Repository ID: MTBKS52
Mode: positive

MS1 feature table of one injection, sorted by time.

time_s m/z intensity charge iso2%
246 100.510 8.1e0 - -
247 169.048 8.1e0 - -
247 581.165 1.2e1 - -
248 151.041 2.6e1 - -
248 142.971 6.1e0 - -
249 158.000 1.3e1 - -
250 567.345 2.1e1 - -
250 102.020 7.4e0 - -
251 587.149 2.5e1 - -
251 181.052 2.7e1 - -
251 111.986 1.7e1 - -
252 611.174 3.4e1 - -
252 112.019 2.3e1 - -
252 171.992 1.1e1 - -
252 117.938 8.1e0 - -
252 758.230 7.8e0 - -
252 112.960 1.2e1 - -
252 126.963 5.1e0 - -
253 433.114 5.1e0 - -
253 145.933 1.6e1 - -
254 143.963 1.2e1 - -
254 610.268 1.1e1 - -
255 169.984 1.7e1 - -
255 171.996 1.5e1 - -
256 946.188 1.7e1 - -
256 1240.274 1.4e1 - -
256 600.521 1.1e1 - -
256 757.197 9.1e0 - -
257 1838.440 2.9e1 - -
257 325.049 2.7e1 - -
257 648.596 2.8e1 - -
257 653.096 2.3e1 - -
257 618.163 2.1e1 - -
257 633.133 1.9e1 - -
257 1241.250 1.4e1 - -
257 601.661 5.5e0 - -
258 649.575 1.4e1 - -
258 530.042 1.5e1 - -
258 195.926 5.1e0 - -
259 201.025 5.1e0 - -
260 115.968 1.1e1 - -
260 611.168 1.8e1 - -
262 112.517 5.1e0 - -
262 741.190 2.0e1 - -
263 105.036 2.3e1 - -
263 779.197 1.8e1 - -
263 147.053 2.2e1 - -
263 112.019 1.8e1 - -
263 665.105 1.4e1 - -
265 1464.308 2.7e1 - -
265 1465.292 2.4e1 - -
265 316.225 4.1e0 - -
265 683.096 2.3e1 - -
265 649.147 2.1e1 - -
265 677.099 1.6e1 - -
266 648.179 1.4e1 - -
266 342.052 9.4e0 - -
266 579.169 3.5e1 - -
267 158.007 1.6e1 - -
268 611.159 1.8e1 - -
268 169.979 1.4e1 - -
269 771.225 2.2e1 - -
269 211.093 3.0e0 - -
270 110.022 1.4e1 - -
270 145.933 1.3e1 - -
270 131.968 4.1e0 - -
271 241.887 6.1e0 - -
271 682.152 1.9e1 - -
271 737.077 1.0e1 - -
271 159.964 1.0e1 - -
272 111.984 1.8e1 - -
272 111.521 5.1e0 - -
272 149.953 5.1e0 - -
273 102.096 1.4e1 - -
273 486.048 4.1e0 - -
274 496.211 1.0e1 - -
274 117.941 7.1e0 - -
275 110.016 9.1e0 - -
275 114.975 8.7e0 - -
276 788.222 1.5e1 - -
276 100.013 5.1e0 - -
277 115.967 1.9e1 - -
277 163.134 1.9e1 - -
277 111.517 5.1e0 - -
278 139.988 4.2e0 - -
278 347.187 3.5e1 - -
278 110.022 1.4e1 - -
278 100.509 1.2e1 - -
278 607.196 5.1e0 - -
279 137.972 4.1e0 - -
279 669.172 3.1e1 - -
279 480.237 4.1e0 - -
280 543.188 2.2e1 - -
280 505.202 1.6e1 - -
280 158.002 1.1e1 - -
280 241.898 9.0e0 - -
281 332.029 1.6e1 - -
281 229.979 9.1e0 - -
281 331.163 2.8e1 - -
281 375.014 1.4e1 - -
282 102.092 1.1e1 - -
282 117.963 7.1e0 - -
282 111.520 8.1e0 - -
282 533.220 6.1e0 - -
283 199.982 3.0e0 - -
284 126.963 6.1e0 - -
284 154.993 2.4e1 - -
285 625.179 2.0e1 - -
285 303.894 6.1e0 - -
286 138.976 4.1e0 - -
287 154.996 2.3e1 - -
287 788.227 4.1e0 - -
288 142.997 2.0e0 - -
289 595.178 2.6e1 - -
289 577.164 2.5e1 - -
289 111.526 6.1e0 - -
289 113.026 3.0e0 - -
289 207.068 2.2e1 - -
290 114.966 1.2e1 - -
290 428.077 2.6e1 - -
290 821.261 5.1e0 - -
291 823.206 3.4e1 - -
291 680.097 8.1e0 - -
291 799.191 2.0e1 - -
291 796.156 1.5e1 - -
291 814.700 9.1e0 - -
291 1627.411 8.1e0 - -
292 797.670 3.1e1 - -
292 1594.345 2.7e1 1 -
292 1256.252 1.1e1 - -
292 178.990 4.1e0 - -
292 793.200 3.4e1 - -
293 648.090 3.3e1 - -
293 770.194 2.5e1 - -
293 414.074 2.0e1 - -
293 115.966 1.3e1 - -
294 649.101 2.6e1 - -
294 347.081 3.0e1 - -
294 385.143 2.6e1 - -
294 117.936 6.4e0 - -
294 102.012 6.1e0 - -
296 110.019 1.9e1 - -
296 677.202 1.4e1 - -
296 111.983 1.5e1 - -
296 696.435 7.1e0 - -
296 578.157 5.1e0 - -
297 579.182 1.5e1 - -
297 171.992 1.2e1 - -
297 142.963 8.1e0 - -
297 111.520 7.1e0 - -
297 567.184 2.8e1 - -
297 115.968 1.4e1 - -
298 112.523 5.1e0 - -
298 100.014 3.0e0 - -
298 494.149 2.0e0 - -
299 347.091 2.9e1 - -
299 158.007 1.8e1 - -
299 201.010 8.1e0 - -
299 102.021 5.1e0 - -
299 130.007 1.0e1 - -
300 700.197 1.4e1 - -
300 102.095 9.1e0 - -
300 126.956 7.3e0 - -
302 155.006 1.2e1 - -
302 711.265 4.1e0 - -
302 112.018 2.5e1 - -
302 594.279 1.7e1 - -
302 113.018 4.1e0 - -
303 115.971 1.5e1 - -
303 596.286 1.0e1 - -
303 110.520 5.1e0 - -
303 172.992 3.0e0 - -
305 111.986 2.2e1 - -
305 158.005 1.2e1 - -
305 579.596 2.0e0 - -
305 182.980 2.0e1 - -
305 143.041 5.1e0 - -
305 612.332 2.0e0 - -
306 109.024 4.1e0 - -
306 117.936 1.3e1 - -
306 169.974 9.1e0 - -
307 112.966 1.1e1 - -
307 552.269 8.1e0 - -
307 165.986 6.1e0 - -
307 102.101 5.8e0 - -
307 112.516 5.1e0 - -
307 140.982 4.8e0 - -
307 447.197 4.1e0 - -
307 424.121 5.1e0 - -
308 159.960 1.2e1 - -
308 191.147 5.1e0 - -
308 110.020 1.8e1 - -
308 124.958 3.0e0 - -
309 139.994 9.1e0 - -
309 114.978 7.5e0 - -
309 770.221 4.1e0 - -
311 130.006 1.1e1 - -
311 111.982 2.1e1 - -
311 503.202 1.3e1 - -
311 236.938 7.1e0 - -
312 201.007 1.0e1 - -
312 786.229 9.1e0 - -
312 100.509 1.4e1 - -
312 115.969 1.3e1 - -
312 117.967 8.4e0 - -
312 339.096 6.1e0 - -
313 241.889 9.1e0 - -
313 778.256 6.1e0 - -
314 111.524 1.0e1 - -
315 123.045 8.1e0 - -
316 102.092 1.4e1 - -
316 139.988 1.2e1 - -
316 159.969 1.2e1 - -
316 625.181 6.1e0 - -
317 171.997 1.6e1 - -
317 830.193 2.2e1 - -
317 169.980 1.8e1 - -
317 182.980 1.6e1 - -
318 525.134 2.4e1 - -
318 546.051 2.3e1 - -
318 156.967 9.1e0 - -
318 1532.324 1.4e1 - -
319 130.010 1.1e1 - -
319 112.958 9.1e0 - -
319 115.972 1.6e1 - -
319 143.958 1.3e1 - -
320 102.030 6.1e0 - -
320 424.126 1.9e1 - -
320 111.521 8.8e0 - -
320 102.093 7.9e0 - -
320 285.071 3.0e0 - -
321 133.103 2.0e1 - -
321 100.512 1.2e1 - -
321 801.223 1.0e1 - -
321 110.521 4.1e0 - -
322 139.021 5.1e0 - -
323 156.966 9.1e0 - -
323 140.996 9.1e0 - -
323 185.111 7.2e0 - -
324 165.992 4.1e0 - -
324 154.992 2.3e1 - -
325 241.893 1.1e1 - -
325 243.890 4.1e0 - -
326 131.971 7.1e0 - -
326 140.973 6.7e0 - -
326 113.022 4.1e0 - -
327 100.013 6.1e0 - -
327 130.011 6.4e0 - -
328 169.984 1.8e1 - -
328 111.523 9.1e0 - -
328 145.927 8.8e0 - -
330 169.979 2.1e1 - -
330 112.519 7.1e0 - -
331 745.210 2.8e1 - -
331 771.232 1.2e1 - -
331 516.165 2.2e1 - -
331 102.012 7.1e0 - -
331 100.015 6.1e0 - -
331 269.183 3.0e0 - -
332 111.987 1.7e1 - -
332 736.227 8.1e0 - -
332 102.028 7.1e0 - -
332 685.194 7.1e0 - -
333 715.203 2.0e1 - -
333 100.510 1.5e1 - -
333 156.966 1.4e1 - -
333 102.091 9.1e0 - -
333 801.242 1.9e1 - -
334 557.158 1.1e1 - -
334 672.217 7.1e0 - -
334 145.934 1.5e1 - -
334 114.974 1.4e1 - -
336 111.520 1.0e1 - -
337 171.995 1.7e1 - -
337 139.988 1.4e1 - -
337 102.099 6.2e0 - -
338 719.234 3.4e1 - -
338 861.306 2.0e0 - -
338 149.951 8.1e0 - -
338 138.986 4.1e0 - -
338 799.201 3.0e0 - -
338 520.220 3.0e0 - -
339 143.963 1.4e1 - -
339 102.011 6.7e0 - -
339 195.926 2.0e0 - -
340 112.019 2.5e1 - -
340 115.965 1.7e1 - -
340 110.022 2.1e1 - -
340 169.985 1.9e1 - -
341 729.352 3.0e0 - -
342 102.093 1.0e1 - -
342 153.007 4.1e0 - -
342 155.002 1.9e1 - -
342 156.965 1.5e1 - -
342 679.253 2.0e0 - -
343 201.013 9.7e0 - -
343 149.027 5.1e0 - -
343 112.964 1.2e1 - -
344 145.928 1.5e1 - -
344 253.914 3.0e0 - -
344 419.179 2.0e0 - -
345 112.518 6.1e0 - -
345 169.979 1.3e1 - -
346 110.020 2.3e1 - -
346 117.941 1.0e1 - -
346 100.507 1.1e1 - -
346 129.047 2.0e0 - -
347 171.998 1.8e1 - -
347 114.971 1.1e1 - -
348 140.952 4.4e0 - -
348 139.987 1.9e1 - -
349 137.992 3.0e0 - -
349 182.980 2.0e1 - -
350 156.968 1.3e1 - -
350 142.960 5.1e0 - -
351 111.986 2.4e1 - -
351 112.018 2.6e1 - -
352 227.028 2.1e1 - -
352 241.890 9.1e0 - -
352 184.989 1.2e1 - -
353 111.516 7.5e0 - -
353 233.989 1.3e1 - -
353 236.168 6.1e0 - -
354 139.039 2.5e1 - -
354 143.967 1.2e1 - -
354 102.088 1.0e1 - -
354 139.996 7.2e0 - -
355 112.519 6.1e0 - -
355 241.885 1.4e1 - -
355 515.258 1.3e1 - -
355 149.963 8.3e0 - -
356 358.145 1.3e1 - -
356 112.018 2.9e1 - -
357 186.004 6.1e0 - -
357 126.959 5.1e0 - -
358 139.991 1.0e1 - -
359 125.967 6.1e0 - -
360 182.976 1.8e1 - -
360 114.976 1.4e1 - -
360 147.970 5.1e0 - -
360 115.966 1.8e1 - -
360 113.025 4.1e0 - -
361 171.995 1.8e1 - -
361 112.964 1.3e1 - -
361 631.167 1.4e1 - -
362 100.509 1.5e1 - -
362 469.116 1.5e1 - -
363 112.020 2.6e1 - -
363 154.994 2.5e1 - -
363 156.971 1.5e1 - -
363 143.045 4.1e0 - -
365 275.899 7.9e0 - -
365 114.975 7.1e0 - -
365 124.959 4.1e0 - -
366 158.006 1.3e1 - -
366 111.984 2.3e1 - -
367 112.017 3.3e1 - -
367 100.513 1.7e1 - -
368 201.013 9.1e0 - -
368 140.997 8.1e0 - -
368 258.883 7.1e0 - -
368 321.076 2.0e0 - -
368 184.984 1.8e1 - -
368 172.000 1.4e1 - -
368 102.010 7.1e0 - -
368 1027.055 2.0e0 - -
369 760.257 3.0e0 - -
369 242.894 7.1e0 - -
369 331.097 7.1e0 - -
369 127.970 5.5e0 - -
369 231.962 3.0e0 - -
370 113.017 6.1e0 - -
370 138.983 4.1e0 - -
370 169.979 2.2e1 - -
370 112.523 1.0e1 - -
370 126.956 7.1e0 - -
371 149.955 1.1e1 - -
371 114.974 9.7e0 - -
372 100.512 1.5e1 - -
372 102.093 7.1e0 - -
372 131.971 8.1e0 - -
372 101.507 3.0e0 - -
373 154.999 2.4e1 - -
373 115.967 2.3e1 - -
373 100.508 1.2e1 - -
373 102.016 1.0e1 - -
373 213.891 6.1e0 - -
373 101.012 4.1e0 - -
373 557.169 1.8e1 1 -
373 143.960 1.3e1 - -
373 112.520 1.0e1 - -
374 241.889 1.9e1 - -
374 184.987 9.1e0 - -
374 111.987 3.0e1 - -
374 236.946 1.1e1 - -
374 151.957 5.1e0 - -
374 100.014 5.0e0 - -
375 110.022 2.9e1 - -
375 145.933 1.6e1 - -
375 171.996 1.3e1 - -
